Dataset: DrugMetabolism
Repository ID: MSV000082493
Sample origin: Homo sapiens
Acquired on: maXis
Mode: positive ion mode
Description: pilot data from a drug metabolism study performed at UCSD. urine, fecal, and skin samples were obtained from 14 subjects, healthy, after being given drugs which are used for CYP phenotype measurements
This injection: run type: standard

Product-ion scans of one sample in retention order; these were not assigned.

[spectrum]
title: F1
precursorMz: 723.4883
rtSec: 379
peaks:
495.2647[10]
551.3403[8]
552.3381[18]
607.3997[13]
608.3887[10]
663.4612[32]
664.4570[32]
685.4368[100]
686.4439[54]
687.4436[12]

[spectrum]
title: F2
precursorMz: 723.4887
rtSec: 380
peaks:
495.2721[9]
551.3320[19]
552.3342[11]
607.3923[18]
608.3922[8]
663.4581[34]
664.4562[14]
685.4376[100]
686.4362[26]
687.4446[10]

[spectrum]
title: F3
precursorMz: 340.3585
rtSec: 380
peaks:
80.9457[35]
100.0776[58]
107.9628[31]
140.9018[37]
179.9051[27]
218.1207[29]
223.8800[28]
270.2831[31]
292.1930[29]
338.3523[100]

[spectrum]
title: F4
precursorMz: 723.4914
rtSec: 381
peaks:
495.2646[10]
496.2718[5]
551.3319[6]
607.3919[10]
608.3894[7]
663.4553[37]
664.4543[20]
685.4347[100]
686.4398[26]
687.4489[4]

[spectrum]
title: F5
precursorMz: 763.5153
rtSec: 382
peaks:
100.1134[15]
101.0696[100]
184.8873[10]
216.1016[10]
270.7872[10]
283.2608[12]
295.1598[10]
398.7095[12]
524.8516[12]
704.4881[11]

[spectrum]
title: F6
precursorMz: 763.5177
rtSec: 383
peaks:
101.0722[100]
361.0992[14]
376.9657[9]
434.0341[9]
500.8641[10]
517.6124[10]
532.7132[9]
532.9177[11]
601.8806[9]
722.9673[9]

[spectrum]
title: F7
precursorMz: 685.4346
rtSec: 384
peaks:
685.2987[1]
685.4357[100]
685.5624[1]

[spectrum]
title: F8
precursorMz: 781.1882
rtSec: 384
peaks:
118.0620[5]
225.0612[5]
285.0131[5]
339.1354[5]
355.0705[11]
356.0749[10]
373.0971[7]
393.0235[5]
663.4718[5]
781.1857[100]

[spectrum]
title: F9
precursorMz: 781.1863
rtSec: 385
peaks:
299.0609[4]
355.0660[3]
357.0683[3]
371.1066[9]
372.1050[5]
373.0987[4]
429.0860[3]
446.1163[5]
447.1225[3]
781.1870[100]

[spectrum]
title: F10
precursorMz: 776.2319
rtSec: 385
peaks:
223.0637[39]
297.0899[16]
299.0612[29]
300.0597[15]
355.0692[52]
356.0638[20]
371.1013[100]
372.0994[33]
373.0988[14]
445.1224[33]

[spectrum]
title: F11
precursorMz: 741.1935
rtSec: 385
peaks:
149.0458[39]
281.0539[50]
299.0641[100]
300.0613[27]
355.0732[25]
359.0302[39]
416.0323[25]
429.0897[34]
503.1028[28]
685.4342[39]

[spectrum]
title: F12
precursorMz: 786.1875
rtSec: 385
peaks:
124.0867[6]
782.1896[58]
783.1877[100]
784.1893[64]
786.1837[17]

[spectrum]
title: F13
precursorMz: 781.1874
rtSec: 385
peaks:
299.0627[3]
300.0622[3]
355.0700[4]
356.0715[6]
371.1024[6]
372.1053[4]
373.1013[4]
430.0886[3]
431.0831[3]
781.1872[100]

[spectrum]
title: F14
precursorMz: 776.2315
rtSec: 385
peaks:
223.0648[43]
281.0515[33]
297.0815[31]
299.0605[64]
355.0683[98]
356.0695[41]
371.1026[100]
372.1080[36]
429.0912[45]
445.1198[46]

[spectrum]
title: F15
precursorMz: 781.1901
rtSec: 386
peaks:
224.0650[5]
297.0857[5]
355.0748[3]
356.0780[4]
371.1034[5]
372.1074[8]
373.0981[6]
430.0865[3]
446.1215[4]
781.1835[100]

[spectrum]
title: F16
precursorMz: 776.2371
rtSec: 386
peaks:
224.0642[20]
281.0528[27]
297.0846[31]
355.0683[48]
356.0737[38]
371.1025[100]
372.1003[19]
373.0943[27]
437.1907[20]
445.1197[23]

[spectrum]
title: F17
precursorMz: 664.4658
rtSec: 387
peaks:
332.8427[11]
383.1398[16]
439.2090[14]
495.2657[100]
496.2640[41]
497.2828[14]
551.3330[80]
552.3388[45]
607.3922[71]
608.3918[31]

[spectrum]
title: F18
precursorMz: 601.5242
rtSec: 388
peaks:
89.0581[13]
215.9934[13]
222.1539[10]
245.8568[10]
258.8204[16]
333.1664[10]
446.0894[12]
450.8594[11]
522.8883[10]
601.5312[100]

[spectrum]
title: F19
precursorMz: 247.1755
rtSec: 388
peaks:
80.9512[8]
107.9649[7]
124.0868[100]
125.0886[22]
131.9355[6]
165.1148[13]
179.0610[9]
189.0977[5]
189.1290[6]
213.0164[5]

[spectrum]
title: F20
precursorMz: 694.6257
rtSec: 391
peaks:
286.8588[10]
440.3324[10]
505.1689[10]
527.0117[10]
637.4012[15]
657.4001[10]
675.5963[21]
676.5936[12]
677.6139[25]
694.6166[100]

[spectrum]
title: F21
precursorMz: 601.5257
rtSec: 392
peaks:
80.9447[9]
267.0915[14]
283.0905[10]
295.1133[9]
306.9462[9]
314.7827[9]
367.2221[12]
437.2033[10]
568.3990[9]
601.5279[100]

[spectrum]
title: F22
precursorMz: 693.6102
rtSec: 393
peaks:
80.9459[7]
204.9843[5]
439.3081[15]
527.8058[6]
675.6107[18]
676.6001[25]
690.5024[5]
691.5258[6]
691.5959[6]
693.6160[100]

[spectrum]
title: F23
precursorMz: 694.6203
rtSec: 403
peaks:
158.9623[29]
291.1574[17]
299.1215[24]
322.9487[20]
351.1390[17]
491.0830[21]
505.3397[18]
675.6016[50]
677.6104[44]
694.6190[100]

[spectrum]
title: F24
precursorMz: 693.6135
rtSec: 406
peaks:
82.9431[7]
196.8636[9]
225.8675[6]
322.9751[8]
419.8125[7]
458.9146[6]
675.5914[25]
676.5948[9]
677.5884[6]
693.6190[100]

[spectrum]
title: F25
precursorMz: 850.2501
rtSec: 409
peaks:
281.0502[20]
299.0695[20]
301.0575[22]
355.0681[100]
357.0672[22]
371.1057[60]
372.1010[36]
373.1031[19]
429.0950[25]
445.1170[21]

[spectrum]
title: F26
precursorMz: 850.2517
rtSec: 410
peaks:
223.0615[53]
297.0826[24]
300.0605[21]
355.0716[100]
357.0716[32]
371.1056[69]
372.1029[22]
373.1074[29]
429.0924[27]
445.1187[26]

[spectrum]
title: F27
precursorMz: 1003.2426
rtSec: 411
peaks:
223.0667[21]
227.0251[18]
256.8208[18]
341.0200[20]
355.0680[31]
357.0612[18]
371.1051[46]
998.9521[20]
1000.2828[23]
1003.2321[100]

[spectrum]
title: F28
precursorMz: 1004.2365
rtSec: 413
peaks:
182.8955[22]
348.1597[22]
357.0822[30]
445.1163[23]
480.8592[36]
487.0674[23]
534.9535[30]
728.9390[23]
966.9797[23]
1004.2451[100]

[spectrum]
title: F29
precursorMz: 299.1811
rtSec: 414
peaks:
123.1152[7]
172.9782[7]
190.9548[6]
231.1189[9]
241.0110[6]
257.0660[3]
271.1364[4]
299.1820[100]

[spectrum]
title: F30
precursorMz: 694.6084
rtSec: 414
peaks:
189.0321[37]
275.0693[34]
280.3029[29]
354.9940[33]
361.2381[34]
439.3203[31]
675.6124[88]
675.6721[37]
676.6069[100]
691.4956[32]

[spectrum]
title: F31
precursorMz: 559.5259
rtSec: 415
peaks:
185.9905[11]
198.8550[9]
223.0780[8]
229.8709[10]
250.1753[9]
291.1304[10]
304.8329[8]
325.1831[9]
373.2139[8]
559.5186[100]

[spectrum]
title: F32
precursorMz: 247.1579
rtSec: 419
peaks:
80.9481[8]
124.0875[100]
125.0906[10]
131.9424[5]
135.9741[7]
144.0033[7]
180.9786[5]
181.9748[6]
206.1468[11]
222.8627[6]

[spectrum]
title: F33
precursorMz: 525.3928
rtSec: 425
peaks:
152.0858[13]
193.1927[8]
299.0039[10]
303.1615[11]
420.0457[13]
482.0151[9]
508.3992[10]
522.6056[14]
523.6128[17]
525.3925[100]

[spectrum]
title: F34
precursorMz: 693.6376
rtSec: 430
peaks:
158.9643[85]
226.9553[68]
321.9847[85]
339.8028[76]
360.8394[72]
429.1367[72]
569.3801[100]
633.1622[100]
675.5930[85]
676.6155[91]

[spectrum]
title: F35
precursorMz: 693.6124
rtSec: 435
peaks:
254.8309[8]
299.1112[7]
319.0488[8]
439.3153[20]
465.2937[8]
525.4295[8]
612.3433[8]
676.6028[16]
691.5093[8]
693.6187[100]

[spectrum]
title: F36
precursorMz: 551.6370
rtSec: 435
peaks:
190.9025[6]
254.2193[6]
286.8358[7]
290.8420[9]
322.0585[6]
381.1841[6]
411.2310[7]
414.7166[6]
465.9966[9]
551.6391[100]

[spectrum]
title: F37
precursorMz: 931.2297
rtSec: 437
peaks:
136.0504[5]
296.8440[4]
301.2914[5]
326.1769[5]
521.1415[5]
820.1575[6]
885.6381[6]
927.8216[5]
929.2264[100]
931.2296[64]

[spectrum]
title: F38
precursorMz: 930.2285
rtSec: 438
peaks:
281.0473[6]
330.8774[5]
356.0635[8]
357.0847[7]
371.0984[11]
377.2023[6]
514.8357[6]
680.9575[7]
907.9456[5]
930.2210[100]

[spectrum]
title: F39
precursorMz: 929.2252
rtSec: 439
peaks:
269.0037[14]
272.9803[12]
275.9619[13]
313.9407[11]
478.6980[11]
546.0453[13]
622.8420[10]
859.6663[11]
882.1600[11]
929.2276[100]

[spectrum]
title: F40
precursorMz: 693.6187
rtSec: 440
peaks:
107.9666[11]
143.0665[8]
481.9801[10]
675.5989[45]
676.6073[30]
677.5815[13]
678.5941[12]
679.6083[9]
691.9715[10]
693.6194[100]

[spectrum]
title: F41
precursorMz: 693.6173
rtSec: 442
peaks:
216.9251[12]
344.9735[7]
392.8163[11]
439.3245[10]
441.3329[9]
547.6987[9]
675.6031[34]
676.5984[17]
677.5784[9]
693.6155[100]

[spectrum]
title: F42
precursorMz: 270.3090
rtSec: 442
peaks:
140.9989[32]
153.0258[55]
186.2235[69]
228.8783[23]
231.9615[100]
254.2479[93]
268.2855[35]

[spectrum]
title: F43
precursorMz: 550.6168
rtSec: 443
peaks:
112.9823[19]
158.9632[44]
217.9236[22]
285.9370[20]
298.3475[100]
302.8348[25]
348.7864[19]
433.7834[25]
433.9927[26]
549.0995[22]

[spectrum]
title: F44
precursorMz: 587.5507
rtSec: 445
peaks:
90.9757[24]
184.8914[14]
200.9524[21]
206.8998[11]
216.9255[12]
226.9516[14]
281.9090[18]
317.9106[11]
585.4562[51]
587.5547[100]

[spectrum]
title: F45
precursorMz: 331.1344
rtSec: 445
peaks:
82.9455[12]
120.0774[8]
267.1000[11]
288.0885[15]
298.1487[12]
299.0667[13]
314.1021[8]
316.0990[16]
329.1151[41]
331.1326[100]

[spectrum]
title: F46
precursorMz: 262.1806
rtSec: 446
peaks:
137.0625[12]
138.9053[7]
161.0920[5]
174.0674[5]
185.0228[8]
205.1181[6]
206.1166[7]
245.1476[9]
262.1832[100]

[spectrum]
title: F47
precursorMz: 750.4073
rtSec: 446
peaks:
158.9655[17]
216.9234[30]
218.9182[16]
420.8966[19]
693.3489[16]
694.3458[19]
709.3792[100]
710.3737[30]
711.3812[71]
712.3801[34]

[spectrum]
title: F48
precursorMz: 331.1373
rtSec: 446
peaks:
150.0911[17]
168.1012[18]
182.0685[15]
258.1313[16]
299.0665[21]
299.2121[13]
313.0882[14]
314.0902[29]
315.1001[13]
329.1158[100]

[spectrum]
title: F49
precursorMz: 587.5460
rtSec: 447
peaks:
90.9798[6]
172.0077[4]
226.9538[6]
352.8964[5]
402.8577[5]
453.8718[4]
462.8827[4]
584.6165[4]
585.4476[8]
587.5541[100]

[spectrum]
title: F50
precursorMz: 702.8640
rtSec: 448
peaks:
90.9781[19]
158.9624[30]
226.9515[100]
240.9441[12]
291.9041[13]
294.8661[14]
362.9325[28]
430.9144[62]
498.8902[18]
566.8851[15]
